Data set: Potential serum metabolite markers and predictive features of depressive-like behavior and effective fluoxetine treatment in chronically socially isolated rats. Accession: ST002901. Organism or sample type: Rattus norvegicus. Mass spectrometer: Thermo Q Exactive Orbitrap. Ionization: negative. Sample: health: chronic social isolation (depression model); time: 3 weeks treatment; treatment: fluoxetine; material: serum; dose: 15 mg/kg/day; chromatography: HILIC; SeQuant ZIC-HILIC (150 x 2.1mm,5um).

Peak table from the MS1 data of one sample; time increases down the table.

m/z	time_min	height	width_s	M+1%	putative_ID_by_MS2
371.166	12.76	1.2e6	13	-
165.041	12.76	8.0e5	16	5
112.987	12.92	4.0e6	23	-
87.009	12.98	1.4e6	36	-
89.025	13.03	4.0e7	46	3
214.049	13.03	3.0e6	13	5	C5H13NO6P-
274.105	13.03	2.8e6	13	11	C10H16N3O6-
91.004	13.31	1.4e6	17	-
253.050	13.36	2.0e6	13	-
666.322	13.47	1.1e6	14	65
580.279	13.47	7.6e5	17	53
630.803	13.59	4.7e6	13	62
775.362	13.70	8.9e5	13	88
89.025	13.92	3.9e7	30	3
87.009	13.92	1.3e6	33	-
302.101	13.98	9.4e6	13	10
242.080	13.98	3.5e6	13	6
92.035	14.03	7.1e5	100	-
112.987	14.09	2.6e6	92	-
89.025	14.25	3.8e7	26	-
87.009	14.31	1.3e6	13	-
89.025	14.42	3.7e7	16	-
92.035	14.58	6.3e5	16	-
158.980	14.75	1.6e6	69	12
91.004	14.96	2.2e6	92	-
87.009	15.30	1.3e6	43	-
186.126	15.35	9.2e5	13	9
89.025	15.41	3.6e7	50	3
112.987	15.63	1.8e6	17	-
96.961	15.79	8.8e5	10	-
61.988	15.85	6.4e5	13	-
112.987	15.91	2.0e6	56	-
154.063	16.13	6.5e7	16	7
309.132	16.13	1.4e6	13	11
92.035	16.13	8.1e5	63	-
155.060	16.13	7.0e5	16	7
89.025	16.18	4.0e7	33	-
163.074	16.18	9.3e6	16	-
91.004	16.18	2.5e6	43	-
87.009	16.18	1.4e6	16	-
